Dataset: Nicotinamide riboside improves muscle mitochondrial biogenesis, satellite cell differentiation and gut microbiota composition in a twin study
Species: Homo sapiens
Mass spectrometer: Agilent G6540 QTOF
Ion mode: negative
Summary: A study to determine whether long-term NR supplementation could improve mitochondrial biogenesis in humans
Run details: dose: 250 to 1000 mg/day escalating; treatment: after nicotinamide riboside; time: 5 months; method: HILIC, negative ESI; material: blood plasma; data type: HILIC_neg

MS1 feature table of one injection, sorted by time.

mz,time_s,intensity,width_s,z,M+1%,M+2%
909.006,265,1.3e3,13,-,-,-
228.990,265,1.3e3,6,-,-,-
975.006,265,1.3e3,35,-,-,-
837.001,265,1.2e3,36,-,-,-
939.004,265,1.2e3,26,-,-,-
961.005,265,1.1e3,20,-,-,-
236.982,265,1.3e3,25,-,-,-
941.003,266,1.2e3,67,-,-,-
220.988,266,1.2e3,34,-,-,-
274.987,266,1.2e3,4,-,-,-
915.002,266,1.2e3,34,-,-,-
354.988,267,1.4e3,4,-,-,-
883.001,267,1.1e3,11,-,-,-
884.999,268,1.5e3,7,-,-,-
1011.006,268,1.3e3,46,-,-,-
700.999,268,1.5e3,42,-,-,-
913.003,268,1.3e3,102,-,-,-
304.988,268,1.3e3,4,-,-,-
329.028,268,1.2e3,5,-,-,-
274.991,269,1.5e3,17,-,-,-
246.984,269,1.1e3,9,-,-,-
853.006,269,1.1e3,28,-,-,-
520.988,269,1.5e3,6,-,-,-
534.989,269,1.3e3,9,-,-,-
715.003,270,1.5e3,12,-,-,-
777.002,270,1.4e3,47,-,-,-
819.005,271,1.3e3,4,-,-,-
742.991,271,1.3e3,4,-,-,-
334.987,271,1.3e3,4,-,-,-
212.980,271,1.2e3,7,-,-,-
927.004,271,1.2e3,34,-,-,-
410.989,272,1.4e3,10,-,-,-
252.988,272,1.2e3,7,-,-,-
283.001,272,1.1e3,6,-,-,-
895.006,272,1.1e3,15,-,-,-
180.974,272,1.1e3,6,-,-,-
1013.005,272,1.2e3,47,-,-,-
597.003,273,1.4e3,4,-,-,-
823.004,273,1.3e3,12,-,-,-
878.999,273,1.2e3,25,-,-,-
222.999,274,1.1e3,37,-,-,-
749.002,274,1.5e3,6,-,-,-
236.981,274,1.3e3,13,-,-,-
330.981,275,1.4e3,7,-,-,-
270.985,275,1.2e3,6,-,-,-
744.990,276,1.4e3,15,-,-,-
661.004,276,1.3e3,4,-,-,-
280.987,276,1.5e3,6,-,-,-
727.000,276,1.4e3,54,-,-,-
710.990,276,1.4e3,11,-,-,-
328.991,276,1.3e3,30,-,-,-
280.984,277,1.2e3,5,-,-,-
460.989,277,1.4e3,7,-,-,-
556.988,277,1.3e3,6,-,-,-
464.991,278,1.3e3,7,-,-,-
266.989,278,1.2e3,13,-,-,-
212.980,279,1.4e3,4,-,-,-
316.949,279,1.1e3,9,-,-,-
667.000,280,1.2e3,7,-,-,-
819.001,280,1.5e3,47,-,-,-
270.982,280,1.1e3,7,-,-,-
831.000,281,1.1e3,26,-,-,-
334.987,282,1.3e3,7,-,-,-
821.001,282,1.2e3,32,-,-,-
579.003,282,1.4e3,2,-,-,-
587.004,282,1.4e3,6,-,-,-
803.001,282,1.2e3,65,-,-,-
933.002,282,1.1e3,35,-,-,-
919.006,283,1.3e3,12,-,-,-
847.008,283,1.3e3,10,-,-,-
544.991,283,1.5e3,21,-,-,-
330.988,283,1.4e3,6,-,-,-
759.000,284,1.4e3,37,-,-,-
666.990,285,1.4e3,7,-,-,-
765.000,285,1.3e3,26,-,-,-
817.001,285,1.1e3,45,-,-,-
883.002,285,1.1e3,28,-,-,-
770.999,285,1.3e3,60,-,-,-
639.000,285,1.2e3,7,-,-,-
873.002,285,1.2e3,35,-,-,-
840.999,285,1.2e3,58,-,-,-
901.001,285,1.1e3,18,-,-,-
716.999,287,1.4e3,14,-,-,-
670.999,287,1.3e3,40,-,-,-
731.004,287,1.3e3,5,-,-,-
240.991,287,1.3e3,7,-,-,-
743.000,287,1.3e3,34,-,-,-
492.986,287,1.2e3,4,-,-,-
879.006,287,1.1e3,27,-,-,-
733.000,288,1.4e3,28,-,-,-
288.991,288,1.3e3,13,-,-,-
935.004,288,1.2e3,19,-,-,-
270.985,288,1.1e3,7,-,-,-
697.000,288,1.4e3,26,-,-,-
512.999,288,1.4e3,4,-,-,-
722.999,288,1.3e3,15,-,-,-
923.004,288,1.1e3,47,-,-,-
209.004,289,1.5e3,7,-,-,-
692.999,289,1.3e3,21,-,-,-
909.003,289,1.1e3,32,-,-,-
790.999,291,1.2e3,39,-,-,-
1055.007,291,1.1e3,81,-,-,-
825.000,291,1.2e3,13,-,-,-
720.999,292,1.3e3,72,-,-,-
769.000,293,1.5e3,59,-,-,-
794.991,293,1.1e3,6,-,-,-
220.987,293,1.4e3,21,-,-,-
887.001,293,1.1e3,21,-,-,-
444.987,294,1.5e3,14,-,-,-
823.007,294,1.1e3,8,-,-,-
480.989,294,1.4e3,9,-,-,-
827.003,294,1.3e3,21,-,-,-
590.989,295,1.5e3,2,-,-,-
569.000,295,1.4e3,3,-,-,-
514.999,296,1.3e3,9,-,-,-
571.000,296,1.5e3,7,-,-,-
725.002,296,1.4e3,12,-,-,-
807.000,296,1.2e3,48,-,-,-
240.991,297,1.5e3,20,-,-,-
512.999,297,1.3e3,10,-,-,-
286.989,298,1.5e3,8,-,-,-
254.990,298,1.2e3,5,-,-,-
811.005,299,1.1e3,10,-,-,-
406.987,299,1.4e3,5,-,-,-
256.991,299,1.4e3,5,-,-,-
897.001,299,1.2e3,27,-,-,-
909.015,299,1.1e3,7,-,-,-
402.990,300,1.3e3,5,-,-,-
729.000,300,1.3e3,36,-,-,-
789.005,300,1.1e3,6,-,-,-
649.003,301,1.4e3,6,-,-,-
815.002,301,1.2e3,12,-,-,-
283.001,301,1.2e3,20,-,-,-
713.003,301,1.2e3,5,-,-,-
330.991,301,1.1e3,5,-,-,-
731.004,301,1.1e3,4,-,-,-
522.990,302,1.5e3,7,-,-,-
542.990,302,1.4e3,7,-,-,-
887.005,302,1.2e3,23,-,-,-
544.985,302,1.4e3,14,-,-,-
749.000,302,1.2e3,55,-,-,-
889.009,302,1.2e3,6,-,-,-
871.006,302,1.1e3,15,-,-,-
488.990,303,1.5e3,15,-,-,-
692.990,303,1.4e3,8,-,-,-
404.990,303,1.2e3,3,-,-,-
809.005,303,1.1e3,8,-,-,-
394.991,304,1.5e3,8,-,-,-
414.990,304,1.5e3,4,-,-,-
733.000,304,1.2e3,43,-,-,-
312.987,304,1.1e3,5,-,-,-
416.990,304,1.5e3,6,-,-,-
162.839,304,1.5e3,34,-,-,-
579.000,304,1.3e3,18,-,-,-
330.987,305,1.2e3,13,-,-,-
740.990,306,1.2e3,7,-,-,-
232.990,306,1.1e3,4,-,-,-
410.991,307,1.5e3,13,-,-,-
639.000,307,1.5e3,11,-,-,-
446.990,307,1.4e3,15,-,-,-
291.007,307,1.3e3,4,-,-,-
272.991,307,1.1e3,15,-,-,-
364.989,307,1.3e3,5,-,-,-
270.989,307,1.2e3,6,-,-,-
558.990,309,1.5e3,16,-,-,-
252.990,309,1.2e3,11,-,-,-
789.005,309,1.2e3,9,-,-,-
643.000,309,1.5e3,27,-,-,-
679.000,309,1.4e3,41,-,-,-
772.999,309,1.4e3,60,-,-,-
777.003,309,1.2e3,26,-,-,-
654.991,309,1.2e3,9,-,-,-
298.990,310,1.3e3,5,-,-,-
706.999,310,1.2e3,57,-,-,-
556.991,310,1.5e3,37,-,-,-
220.987,310,1.3e3,26,-,-,-
594.988,310,1.1e3,9,-,-,-
833.005,310,1.1e3,14,-,-,-
170.944,312,1.3e3,57,-,-,-
312.989,312,1.2e3,18,-,-,-
278.991,312,1.2e3,15,-,-,-
378.990,312,1.1e3,4,-,-,-
612.991,312,1.3e3,10,-,-,-
426.988,313,1.5e3,13,-,-,-
342.989,313,1.5e3,13,-,-,-
871.000,313,1.1e3,52,-,-,-
412.988,314,1.5e3,12,-,-,-
743.001,314,1.3e3,15,-,-,-
707.006,314,1.1e3,4,-,-,-
252.989,315,1.3e3,8,-,-,-
240.987,315,1.3e3,7,-,-,-
740.999,315,1.1e3,36,-,-,-
909.001,315,1.1e3,8,-,-,-
572.999,315,1.4e3,6,-,-,-
366.984,315,1.3e3,6,-,-,-
208.985,315,1.2e3,23,-,-,-
751.001,316,1.4e3,17,-,-,-
588.989,316,1.5e3,8,-,-,-
316.989,316,1.4e3,14,-,-,-
300.991,316,1.2e3,4,-,-,-
